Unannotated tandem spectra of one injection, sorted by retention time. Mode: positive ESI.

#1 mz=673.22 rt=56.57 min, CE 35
655.34;1.00
660.53;0.44
550.58;0.31
627.50;0.25
643.41;0.25
546.43;0.24
664.66;0.19
552.46;0.17
658.53;0.16
628.96;0.16
503.44;0.15
594.29;0.13
557.36;0.12
312.19;0.11
622.75;0.11
601.15;0.10
561.12;0.09
379.30;0.09

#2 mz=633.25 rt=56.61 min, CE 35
589.15;1.00
303.10;0.43
615.21;0.20
285.17;0.17
601.31;0.17
287.08;0.04
243.04;0.04

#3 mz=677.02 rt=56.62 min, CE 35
641.10;1.00
658.48;0.85
659.47;0.71
633.21;0.55
514.15;0.51
555.39;0.50
667.79;0.32
431.53;0.30
334.55;0.26
536.40;0.26
650.34;0.24
535.46;0.24
221.09;0.23
421.33;0.19
643.87;0.19
524.20;0.17
623.00;0.16
425.26;0.15

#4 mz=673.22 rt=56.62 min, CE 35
655.37;1.00
596.60;0.45
628.27;0.28
612.28;0.27
599.31;0.26
376.23;0.26
637.01;0.25
641.66;0.23
595.29;0.21
255.10;0.18
403.62;0.17
652.72;0.17
427.23;0.16
620.58;0.14
617.04;0.14
549.95;0.13
475.29;0.12
567.92;0.12

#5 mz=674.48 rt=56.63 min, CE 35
657.56;1.00
656.31;0.94
558.27;0.62
442.26;0.61
596.58;0.56
376.10;0.51
250.42;0.51
618.27;0.46
621.37;0.44
411.12;0.42
340.28;0.40
611.06;0.35
613.40;0.35
533.42;0.32
660.78;0.22
630.45;0.21
674.73;0.20
637.26;0.20

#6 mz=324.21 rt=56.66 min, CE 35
268.15;1.00

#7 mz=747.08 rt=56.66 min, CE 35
708.69;1.00
730.25;0.62
623.56;0.62
459.17;0.59
621.33;0.53
434.99;0.52
523.48;0.52
728.95;0.45
606.72;0.44
658.13;0.44
679.77;0.41
652.53;0.38
545.23;0.33
535.35;0.33
691.46;0.33
608.46;0.31
625.06;0.27
727.95;0.26

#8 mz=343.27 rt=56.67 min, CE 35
325.24;1.00
307.20;0.06

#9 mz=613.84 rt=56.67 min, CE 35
595.95;1.00
417.34;0.93
595.19;0.81
582.24;0.78
555.37;0.76
549.53;0.49
582.93;0.44
327.49;0.44
250.20;0.40
569.37;0.39
551.38;0.38
284.17;0.36
596.98;0.33
381.32;0.33
382.57;0.31
452.56;0.30
516.36;0.29
527.06;0.26

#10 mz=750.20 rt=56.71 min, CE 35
732.12;1.00
233.24;0.90
731.00;0.89
704.39;0.54
712.90;0.49
706.83;0.46
482.46;0.37
651.21;0.33
645.05;0.31
274.06;0.29
594.38;0.28
690.36;0.28
695.42;0.27
429.30;0.26
566.85;0.26
650.39;0.26
634.35;0.25
714.49;0.24

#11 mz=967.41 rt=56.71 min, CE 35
805.21;1.00
919.19;0.78
936.19;0.58
930.97;0.58
588.49;0.40
949.99;0.31
824.82;0.29
702.73;0.21
908.29;0.21

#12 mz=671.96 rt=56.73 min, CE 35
550.34;1.00
385.19;0.38
627.14;0.23
653.29;0.18
551.37;0.18
635.11;0.17
611.32;0.15
635.96;0.14
654.07;0.14
616.99;0.14
657.41;0.12
643.93;0.12
427.17;0.12
471.21;0.12
592.55;0.12
494.26;0.11
300.04;0.10
581.73;0.10

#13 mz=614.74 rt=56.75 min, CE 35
596.41;1.00
584.58;0.63
312.97;0.50
568.57;0.47
573.00;0.41
571.35;0.37
597.29;0.35
251.00;0.33
334.05;0.29
561.46;0.24
268.85;0.23
439.21;0.22
553.29;0.21
485.31;0.21
498.26;0.18
486.41;0.18
401.38;0.17
556.53;0.16

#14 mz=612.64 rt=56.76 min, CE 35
594.29;1.00
576.08;0.38
580.11;0.27
514.38;0.27
567.83;0.26
486.88;0.19
588.07;0.18
491.64;0.18
531.84;0.17
568.80;0.16
437.08;0.16
540.19;0.14
317.14;0.12
508.56;0.11
360.46;0.11
366.89;0.10
558.47;0.10
430.57;0.09

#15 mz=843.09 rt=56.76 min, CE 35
811.22;1.00
825.68;0.96
810.13;0.80
534.31;0.53
816.63;0.37
834.19;0.37
799.55;0.35
806.80;0.33
548.38;0.32
625.35;0.31
804.27;0.29
815.60;0.28
445.34;0.25
824.24;0.25
760.35;0.25
582.50;0.22
764.32;0.22
641.06;0.21

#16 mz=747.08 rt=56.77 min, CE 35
624.16;1.00
714.55;0.80
681.99;0.71
715.32;0.68
703.51;0.62
498.19;0.62
621.54;0.61
729.34;0.61
670.83;0.54
406.21;0.47
660.52;0.47
671.51;0.41
363.08;0.40
630.28;0.39
702.03;0.38
417.04;0.35
667.20;0.35
623.39;0.32

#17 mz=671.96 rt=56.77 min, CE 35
550.23;1.00
653.25;0.68
268.29;0.46
551.19;0.42
635.94;0.31
654.21;0.31
385.23;0.30
627.17;0.27
548.19;0.22
573.45;0.22
564.07;0.21
506.15;0.19
423.38;0.17
640.36;0.17
367.11;0.17
583.31;0.16
483.42;0.16
504.07;0.13

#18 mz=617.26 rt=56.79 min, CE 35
573.30;1.00
599.27;0.15

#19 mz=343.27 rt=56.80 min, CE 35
325.19;1.00
307.15;0.04

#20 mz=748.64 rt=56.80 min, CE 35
704.09;1.00
414.22;0.97
358.46;0.76
625.30;0.75
716.04;0.62
731.23;0.58
491.60;0.57
553.28;0.57
424.32;0.52
690.14;0.46
591.06;0.40
701.99;0.38
712.51;0.33
689.51;0.29
702.77;0.29
431.41;0.22
649.40;0.21
659.23;0.21

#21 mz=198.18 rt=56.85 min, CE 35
82.86;1.00
96.94;0.87
80.85;0.57
120.96;0.57
94.95;0.51
106.98;0.50
92.90;0.49
68.89;0.45
110.86;0.41
128.02;0.39
180.03;0.35
99.82;0.33
113.94;0.32
78.94;0.25
124.99;0.19
152.11;0.19
66.85;0.19
71.90;0.17

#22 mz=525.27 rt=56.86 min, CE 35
259.22;1.00
277.15;0.20
507.12;0.15
241.15;0.12
201.13;0.09
199.10;0.09
179.21;0.06
171.03;0.06
185.10;0.06
463.39;0.06
175.14;0.05
489.12;0.05
481.32;0.04
427.12;0.04

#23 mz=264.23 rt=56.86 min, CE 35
219.13;1.00
245.97;0.04

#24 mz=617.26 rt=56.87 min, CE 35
573.34;1.00
599.36;0.22
572.68;0.20
600.56;0.04

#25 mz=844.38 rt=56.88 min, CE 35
812.26;1.00
826.33;0.10
800.32;0.07
768.25;0.04

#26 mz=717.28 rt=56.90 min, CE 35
699.15;1.00
673.19;0.61
550.15;0.29
576.19;0.07
685.29;0.06
385.16;0.05
629.34;0.04
298.95;0.04

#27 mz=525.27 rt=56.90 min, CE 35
259.14;1.00
506.71;0.12
277.21;0.09
199.08;0.06
185.13;0.06
241.08;0.06
159.07;0.06
507.42;0.06
201.26;0.06
175.15;0.05
489.10;0.04

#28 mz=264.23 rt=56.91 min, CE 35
219.11;1.00

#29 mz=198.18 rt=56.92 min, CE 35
82.86;1.00
96.94;0.89
106.94;0.65
94.85;0.52
92.91;0.52
121.01;0.51
80.91;0.49
179.99;0.44
68.84;0.38
110.90;0.36
99.95;0.34
127.96;0.30
113.97;0.28
78.86;0.24
71.93;0.19
135.06;0.19
125.00;0.18
66.88;0.18

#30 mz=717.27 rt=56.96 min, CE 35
699.19;1.00
673.23;0.65
550.25;0.29
594.10;0.05

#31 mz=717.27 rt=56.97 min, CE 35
699.18;1.00
700.20;0.85
673.21;0.77
674.20;0.67
550.22;0.41
551.18;0.22
595.15;0.06
385.15;0.05
656.16;0.05
655.31;0.04
299.24;0.04

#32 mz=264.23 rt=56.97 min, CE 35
219.14;1.00

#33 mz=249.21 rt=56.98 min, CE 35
172.91;1.00
114.82;0.33
231.05;0.18
116.85;0.15
174.93;0.09
100.84;0.07

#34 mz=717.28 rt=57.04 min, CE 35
699.19;1.00
673.16;0.65
550.24;0.30
594.23;0.04

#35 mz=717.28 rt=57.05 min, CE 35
699.20;1.00
673.17;0.66
550.25;0.32
700.27;0.32
674.25;0.20
551.27;0.07
594.13;0.06

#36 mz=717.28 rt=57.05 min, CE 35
700.18;1.00
674.13;0.74
701.26;0.65
675.23;0.37
551.22;0.28
552.31;0.13
550.22;0.08
595.06;0.05
577.32;0.05

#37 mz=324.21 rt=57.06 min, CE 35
268.07;1.00

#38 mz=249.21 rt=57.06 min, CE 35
172.92;1.00
114.91;0.30
230.92;0.13
116.96;0.10
174.92;0.08
100.85;0.07

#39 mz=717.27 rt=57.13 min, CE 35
699.18;1.00
673.21;0.66
550.27;0.27
700.19;0.07
674.25;0.05
594.12;0.05

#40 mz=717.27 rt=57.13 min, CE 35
700.21;1.00
674.16;0.77
701.21;0.59
675.26;0.38
551.22;0.27
552.27;0.10
550.25;0.09
595.21;0.04

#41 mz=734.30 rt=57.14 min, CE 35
690.15;1.00
716.14;0.22
715.44;0.19
531.21;0.12
567.40;0.10
636.21;0.10
672.41;0.10
611.22;0.08
602.18;0.08
634.70;0.08
671.18;0.07
688.80;0.07
675.21;0.07
686.40;0.07
515.92;0.07
698.17;0.04
720.55;0.04

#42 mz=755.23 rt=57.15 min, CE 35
711.29;1.00
737.06;0.04

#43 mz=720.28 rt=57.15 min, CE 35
702.27;1.00
676.33;0.70
701.13;0.35
675.38;0.33
553.30;0.22
552.23;0.15
551.33;0.10
674.48;0.09
550.38;0.06
597.17;0.04
632.34;0.04

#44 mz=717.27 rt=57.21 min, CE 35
700.20;1.00
674.27;0.61
701.19;0.34
551.27;0.22
675.29;0.20
550.41;0.09
673.66;0.09
552.25;0.07

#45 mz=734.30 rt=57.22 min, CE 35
690.17;1.00
716.19;0.52
640.80;0.15
712.20;0.15
571.49;0.13
610.10;0.12
592.82;0.10
691.22;0.09
506.32;0.09
702.01;0.08
504.67;0.08
620.60;0.08
580.83;0.07
671.11;0.07
611.17;0.07
585.52;0.07
566.17;0.07
597.95;0.06

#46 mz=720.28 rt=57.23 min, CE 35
702.29;1.00
676.33;0.64
701.25;0.35
675.27;0.26
552.20;0.19
553.33;0.13
551.22;0.08
700.22;0.08
674.56;0.07

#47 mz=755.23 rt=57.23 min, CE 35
711.19;1.00

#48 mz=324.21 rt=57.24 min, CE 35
268.10;1.00

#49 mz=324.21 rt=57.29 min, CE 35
268.11;1.00

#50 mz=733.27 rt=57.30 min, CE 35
689.25;1.00
715.04;0.34
610.12;0.18
687.84;0.12
712.18;0.09
670.21;0.08
671.37;0.08
549.87;0.05
700.37;0.05
599.26;0.05
711.24;0.05
654.35;0.04
506.22;0.04
701.08;0.04
573.77;0.04

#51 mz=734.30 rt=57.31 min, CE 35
690.09;1.00
716.38;0.48
678.00;0.42
672.67;0.22
702.02;0.22
713.21;0.22
611.48;0.14
554.99;0.14
553.12;0.12
714.93;0.12
644.96;0.11
646.16;0.11
631.46;0.10
549.89;0.08
719.59;0.08
678.94;0.07
586.07;0.07
278.08;0.07

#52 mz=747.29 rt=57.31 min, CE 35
729.16;1.00
715.22;0.75
624.38;0.48
696.99;0.45
728.51;0.40
703.19;0.27
685.24;0.23
660.83;0.22
593.89;0.18
630.54;0.17
653.20;0.16
635.14;0.15
574.17;0.14
588.29;0.14
489.50;0.13
673.23;0.10
563.15;0.10
713.34;0.10

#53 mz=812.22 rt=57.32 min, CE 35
722.21;1.00
766.71;0.60
765.91;0.40
678.43;0.37
798.57;0.18
776.14;0.15
515.07;0.14
797.30;0.12
588.32;0.10
747.55;0.09
555.34;0.09
794.82;0.09
783.41;0.09
794.05;0.09
375.56;0.08
658.37;0.07
713.04;0.06
675.23;0.04

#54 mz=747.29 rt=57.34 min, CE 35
729.14;1.00
624.35;0.41
697.10;0.24
703.10;0.20
715.25;0.18
685.84;0.11
537.27;0.10
725.46;0.09
711.05;0.08
396.90;0.07
691.00;0.07
525.10;0.06
711.65;0.06
635.07;0.06
315.20;0.05
670.30;0.05
684.28;0.05
482.16;0.05

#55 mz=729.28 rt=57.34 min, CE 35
697.18;1.00
653.06;0.05
643.18;0.05
365.17;0.04

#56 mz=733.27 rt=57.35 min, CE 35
689.22;1.00
715.08;0.42
701.33;0.37
700.14;0.28
609.94;0.23
553.99;0.22
691.29;0.11
692.10;0.11
287.31;0.10
566.07;0.10
617.68;0.10
589.73;0.10
509.37;0.10
385.15;0.08
550.37;0.08
370.95;0.07
578.87;0.06
627.84;0.06

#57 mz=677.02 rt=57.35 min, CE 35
658.14;1.00
659.06;0.41
633.17;0.24
644.01;0.21
663.90;0.19
579.04;0.19
600.89;0.18
551.56;0.17
544.92;0.16
604.59;0.15
583.45;0.15
584.73;0.14
577.79;0.13
390.14;0.11
640.26;0.10
645.04;0.09
396.10;0.09
391.14;0.09

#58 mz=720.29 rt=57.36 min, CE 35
702.26;1.00
701.16;0.82
676.14;0.79
675.22;0.59
552.26;0.28
553.19;0.19
674.60;0.11
551.24;0.10
673.75;0.09
710.67;0.07
657.12;0.06
596.10;0.06
550.28;0.06
633.27;0.05

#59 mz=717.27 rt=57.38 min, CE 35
699.17;1.00
673.21;0.74
550.19;0.32
655.12;0.04

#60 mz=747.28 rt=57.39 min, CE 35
729.03;1.00
715.23;0.36
685.43;0.27
729.67;0.26
697.09;0.22
624.25;0.12
686.57;0.11
648.45;0.10
703.21;0.10
711.23;0.09
669.24;0.08
632.84;0.08
608.38;0.07
599.41;0.07
455.26;0.05
346.52;0.05
670.54;0.05
659.48;0.05

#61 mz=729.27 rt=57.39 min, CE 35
697.25;1.00
653.16;0.05
365.14;0.04

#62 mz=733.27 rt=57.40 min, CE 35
689.05;1.00
701.38;0.61
715.30;0.50
714.45;0.42
695.55;0.41
566.08;0.39
700.35;0.26
617.18;0.25
708.50;0.24
609.07;0.21
689.79;0.18
610.04;0.18
660.57;0.17
565.27;0.17
635.08;0.16
449.71;0.15
562.15;0.14
554.24;0.12

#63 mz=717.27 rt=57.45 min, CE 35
699.18;1.00
673.20;0.71
550.25;0.33
655.18;0.05
385.19;0.04

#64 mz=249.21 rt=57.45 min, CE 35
172.98;1.00
114.83;0.31
231.06;0.18
116.91;0.14
174.96;0.11
100.86;0.06

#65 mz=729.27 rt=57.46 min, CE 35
697.17;1.00

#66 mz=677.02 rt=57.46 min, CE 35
455.31;1.00
658.29;0.85
659.33;0.44
631.21;0.33
622.12;0.22
561.55;0.18
645.16;0.17
578.83;0.17
270.13;0.16
552.21;0.15
554.70;0.15
598.91;0.13
261.23;0.13
609.26;0.13
537.26;0.12
627.44;0.10
429.16;0.09
587.47;0.09

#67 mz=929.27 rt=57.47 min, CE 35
911.64;1.00
902.91;0.97
910.41;0.95
300.93;0.52
441.33;0.43
575.48;0.40
710.19;0.37
637.53;0.32
840.54;0.32
795.27;0.27
560.81;0.24

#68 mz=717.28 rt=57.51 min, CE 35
699.19;1.00
673.18;0.66
550.22;0.31
594.06;0.05

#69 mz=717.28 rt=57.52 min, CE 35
700.22;1.00
699.17;0.68
674.25;0.57
673.22;0.51
550.22;0.38
551.24;0.23
595.18;0.07
656.19;0.05
299.20;0.05

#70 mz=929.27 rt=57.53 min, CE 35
846.41;1.00
897.40;0.77
910.51;0.54
369.12;0.51
863.34;0.41
898.71;0.41
924.80;0.34
367.16;0.29
881.28;0.24
575.27;0.23
901.33;0.18
560.98;0.14

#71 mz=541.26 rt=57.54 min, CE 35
523.09;1.00
371.27;0.63
415.37;0.34
346.80;0.21
497.40;0.14
451.14;0.13
293.23;0.12
373.02;0.12
265.40;0.10
317.31;0.10
505.48;0.09
480.90;0.09
324.82;0.09
379.41;0.08
454.99;0.08
473.11;0.08
487.19;0.08
198.95;0.07

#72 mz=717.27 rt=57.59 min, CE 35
687.15;1.00
596.11;0.20
701.27;0.13
700.27;0.10
674.14;0.06
643.06;0.06
675.28;0.06
564.11;0.05
460.32;0.04
373.19;0.04

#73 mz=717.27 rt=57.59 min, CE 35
700.29;1.00
699.10;0.59
674.28;0.59
673.21;0.40
551.16;0.30
550.22;0.21
686.34;0.08
685.25;0.06
595.18;0.06
614.21;0.05
682.11;0.05
630.10;0.04

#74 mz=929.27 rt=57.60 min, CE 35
561.18;1.00
575.49;0.63
722.72;0.58
489.60;0.55
557.21;0.43
897.30;0.36
471.64;0.35
892.95;0.35
263.11;0.33
857.32;0.33
913.92;0.28
911.67;0.28
454.61;0.28

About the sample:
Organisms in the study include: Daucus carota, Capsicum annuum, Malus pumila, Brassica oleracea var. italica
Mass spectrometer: LTQ-FT (Thermo Fisher Scientific)
Run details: organism: Brassica rapa var. pekinensis; isolate: KDRI2022_SE62_KP005; tissue: shoot
Study: LC-MS analysis of 15 vegetables and fruits
